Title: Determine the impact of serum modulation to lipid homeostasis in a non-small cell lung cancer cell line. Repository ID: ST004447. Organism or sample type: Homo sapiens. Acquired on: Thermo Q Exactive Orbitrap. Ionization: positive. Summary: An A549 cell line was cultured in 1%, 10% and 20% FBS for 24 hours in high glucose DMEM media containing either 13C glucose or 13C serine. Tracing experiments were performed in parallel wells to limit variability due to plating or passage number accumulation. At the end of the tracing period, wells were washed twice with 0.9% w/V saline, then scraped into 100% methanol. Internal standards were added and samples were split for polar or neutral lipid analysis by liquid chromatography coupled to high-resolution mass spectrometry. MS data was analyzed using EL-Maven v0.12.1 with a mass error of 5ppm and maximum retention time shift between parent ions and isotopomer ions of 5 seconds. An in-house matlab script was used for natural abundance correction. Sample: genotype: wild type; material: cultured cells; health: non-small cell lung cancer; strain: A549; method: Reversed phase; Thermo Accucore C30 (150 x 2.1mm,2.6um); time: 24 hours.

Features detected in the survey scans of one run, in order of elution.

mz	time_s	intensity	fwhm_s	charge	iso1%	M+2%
796.298	1119	1.9e5	4	-	-	-
834.667	1119	1.9e5	10	-	-	-
609.523	1119	1.7e5	3	-	-	-
618.584	1119	1.5e5	3	-	-	-
895.669	1120	6.3e5	7	1	51	28
792.589	1120	3.8e5	2	-	-	-
721.623	1120	2.6e5	10	-	-	-
854.675	1120	2.5e5	15	-	-	-
675.507	1120	2.2e5	62	-	-	-
608.549	1120	2.2e5	5	-	-	-
888.646	1121	5.9e5	9	1	51	-
847.652	1121	2.2e5	4	-	-	-
752.599	1121	6.9e5	10	-	-	-
714.542	1121	4.4e5	9	-	-	-
750.591	1121	4.4e5	9	-	-	-
615.573	1121	1.9e5	5	-	-	-
750.648	1121	1.5e5	5	-	-	-
338.216	1121	1.4e5	4	-	-	-
762.630	1122	6.6e5	9	-	-	-
767.647	1122	4.2e5	10	-	-	-
755.608	1122	2.7e5	4	-	-	-
754.605	1122	2.4e5	11	-	-	-
630.543	1122	4.5e5	7	1	47	-
757.616	1122	4.2e5	10	1	60	107
845.726	1122	1.9e5	15	-	-	-
537.165	1122	1.8e5	29	-	-	-
804.580	1122	1.6e5	4	-	-	-
696.649	1123	9.7e5	6	1	44	-
666.638	1123	3.1e5	9	-	-	-
522.507	1123	2.9e5	18	-	-	-
806.508	1123	2.8e5	7	-	-	-
756.612	1123	2.7e5	11	-	-	-
501.382	1123	2.0e5	26	-	-	-
905.702	1123	1.8e5	5	-	-	-
632.550	1123	1.7e5	4	-	-	-
741.553	1123	1.1e6	7	1	41	23
776.580	1123	1.1e6	6	1	76	-
820.641	1123	8.7e5	14	-	-	-
766.645	1123	3.6e5	21	-	-	-
744.206	1123	3.2e5	9	1	68	-
841.712	1123	2.5e5	15	-	-	-
715.546	1123	1.8e5	6	-	-	-
505.508	1123	1.7e5	6	-	-	-
800.592	1124	2.9e5	10	-	-	-
836.694	1124	1.8e5	9	-	-	-
540.534	1125	5.2e5	6	1	45	-
797.583	1125	4.9e5	22	1	60	-
805.608	1125	4.0e5	10	1	81	106
802.599	1125	2.9e5	10	1	82	-
605.551	1125	2.1e5	11	-	-	-
793.568	1125	7.8e5	10	-	-	-
799.626	1125	6.4e5	7	-	-	-
837.699	1125	2.1e5	11	-	-	-
712.607	1125	1.7e5	5	-	-	-
630.191	1125	1.7e5	25	-	-	-
556.172	1125	1.5e5	23	-	-	-
738.624	1126	1.0e6	8	1	53	-
835.692	1126	4.0e5	13	-	-	-
804.605	1126	3.7e5	8	-	-	-
809.623	1126	3.2e5	25	-	-	-
843.718	1126	2.3e5	10	-	-	-
1040.333	1126	1.8e5	4	1	87	-
780.620	1126	6.5e5	10	-	-	-
828.641	1126	3.5e5	7	-	-	-
812.540	1126	2.2e5	8	-	-	-
792.590	1126	2.1e5	2	-	-	-
839.705	1126	1.9e5	10	-	-	-
521.503	1127	7.2e5	26	-	-	-
851.629	1127	4.2e5	10	1	59	-
835.601	1127	1.9e5	21	-	-	-
594.160	1127	1.5e5	7	-	-	-
811.591	1127	6.7e5	10	-	-	-
735.572	1127	5.3e5	3	-	-	-
907.259	1128	1.5e5	3	-	-	-
708.510	1128	1.4e5	8	-	-	-
704.210	1128	1.3e5	10	-	-	-
698.359	1128	1.3e5	4	-	-	-
332.320	1129	5.2e5	6	1	23	-
596.469	1129	2.5e5	5	-	-	-
743.578	1129	1.9e5	6	-	-	-
798.600	1129	1.6e5	3	-	-	-
685.436	1129	1.4e5	9	-	-	-
607.391	1129	1.2e5	6	-	-	-
288.257	1129	3.5e5	5	-	-	-
574.533	1129	1.3e5	2	-	-	-
809.653	1130	7.0e5	21	-	-	-
1056.274	1130	2.7e5	9	1	98	97
559.517	1130	1.8e5	5	-	-	-
341.100	1130	1.3e5	7	-	-	-
373.097	1130	1.2e5	5	-	-	-
810.655	1131	4.5e5	20	-	-	-
735.573	1133	4.6e5	8	-	-	-
686.555	1133	2.4e5	13	-	-	-
850.250	1133	1.5e5	12	-	-	-
630.332	1133	1.3e5	4	-	-	-
248.058	1133	1.2e5	6	-	-	-
535.501	1133	1.1e5	6	-	-	-
739.588	1133	6.5e5	9	-	-	-
748.526	1133	4.6e5	6	1	51	-
774.544	1133	2.4e5	5	-	-	-
755.608	1133	2.1e5	10	-	-	-
763.634	1134	7.9e5	5	-	-	-
759.622	1134	3.2e5	6	-	-	-
756.554	1134	3.1e5	7	-	-	-
881.693	1134	1.6e5	4	-	-	-
678.545	1134	1.1e5	4	-	-	-
741.594	1135	8.1e5	7	-	-	-
560.471	1135	2.2e5	7	-	-	-
769.654	1135	1.6e5	5	-	-	-
877.682	1135	1.3e5	9	-	-	-
777.233	1135	1.1e5	10	-	-	-
753.602	1135	5.0e5	9	1	68	-
671.584	1135	3.5e5	7	1	50	-
553.368	1135	2.8e5	8	-	-	-
879.688	1135	1.6e5	6	-	-	-
745.664	1136	5.6e5	6	-	-	-
673.591	1136	4.2e5	7	1	42	78
661.550	1136	2.9e5	6	-	-	-
740.648	1136	2.4e5	6	-	-	-
677.604	1136	2.1e5	5	-	-	-
768.651	1136	1.5e5	5	-	-	-
801.690	1136	1.4e5	6	-	-	-
782.627	1137	7.2e5	10	-	-	-
813.658	1137	5.3e5	11	1	76	-
747.671	1137	4.8e5	6	-	-	-
687.567	1137	4.2e5	6	1	60	-
750.591	1137	4.0e5	9	-	-	-
801.551	1137	3.4e5	6	1	54	47
749.679	1137	2.6e5	7	-	-	-
797.676	1137	2.3e5	11	-	-	-
669.576	1137	2.3e5	7	-	-	-
540.534	1137	2.2e5	6	-	-	-
852.678	1137	2.0e5	10	-	-	-
799.682	1137	1.2e5	5	-	-	-
371.326	1137	1.2e5	5	-	-	-
845.655	1137	5.8e5	10	1	43	37
819.678	1137	5.7e5	11	1	43	57
812.655	1137	3.6e5	10	-	-	-
415.036	1137	1.7e5	7	-	-	-
815.664	1138	8.7e5	11	1	60	90
740.558	1138	7.3e5	15	1	44	-
798.540	1138	6.8e5	7	1	55	-
796.581	1138	6.7e5	25	-	-	-
741.652	1138	6.6e5	6	1	51	-
799.592	1138	5.4e5	13	-	-	-
822.598	1138	3.5e5	9	1	54	-
503.107	1138	3.1e5	8	-	-	-
322.077	1138	1.7e5	29	-	-	-
336.310	1138	1.3e5	12	-	-	-
750.611	1138	9.5e5	5	1	74	-
830.673	1138	8.0e5	28	-	-	-
855.689	1138	3.3e5	21	1	54	93
825.606	1138	2.8e5	9	-	-	-
784.584	1138	1.7e5	4	-	-	-
726.162	1138	1.3e5	2	-	-	-
769.581	1139	2.2e5	5	-	-	-
811.631	1139	2.2e5	19	-	-	-
692.691	1139	1.8e5	7	-	-	-
859.701	1139	1.7e5	8	-	-	-
725.163	1139	1.7e5	6	-	-	-
267.171	1139	1.7e5	18	-	-	-
341.100	1139	1.2e5	4	-	-	-
787.661	1139	3.4e5	6	-	-	-
853.681	1139	2.9e5	9	1	68	-
851.675	1139	2.4e5	19	-	-	-
769.674	1139	2.1e5	5	-	-	-
846.637	1139	1.8e5	10	-	-	-
706.538	1139	1.7e5	7	-	-	-
997.309	1139	1.4e5	3	-	-	-
342.107	1139	1.4e5	6	-	-	-
820.585	1139	1.4e5	3	-	-	-
792.587	1140	9.4e5	10	1	42	-
782.545	1140	1.8e5	6	-	-	-
836.673	1140	1.6e5	10	-	-	-
589.566	1141	1.1e6	6	1	45	-
784.652	1141	6.6e5	8	1	72	70
837.678	1141	3.3e5	10	1	48	65
689.572	1141	1.8e5	9	-	-	-
833.663	1141	1.5e5	8	-	-	-
360.323	1141	1.4e5	3	-	-	-
782.643	1141	1.0e6	10	1	47	-
823.631	1141	8.3e5	11	1	47	-
794.569	1141	5.7e5	7	-	-	-
759.570	1141	4.6e5	7	-	-	-
817.589	1141	1.8e5	11	-	-	-
835.670	1142	3.1e5	11	-	-	-
686.559	1142	1.7e5	4	-	-	-
735.563	1142	7.1e5	7	-	-	-
920.352	1142	3.8e5	5	-	-	-
773.581	1142	2.6e5	7	-	-	-
591.534	1142	1.7e5	5	-	-	-
691.578	1142	1.2e5	5	-	-	-
882.276	1143	6.8e5	5	1	27	-
905.353	1143	3.5e5	4	-	-	-
898.250	1143	2.0e5	4	-	-	-
754.535	1143	1.9e5	6	-	-	-
594.161	1143	1.5e5	19	-	-	-
770.570	1143	1.1e6	9	1	44	-
709.566	1143	9.1e5	7	-	-	-
652.659	1143	3.5e5	7	1	54	-
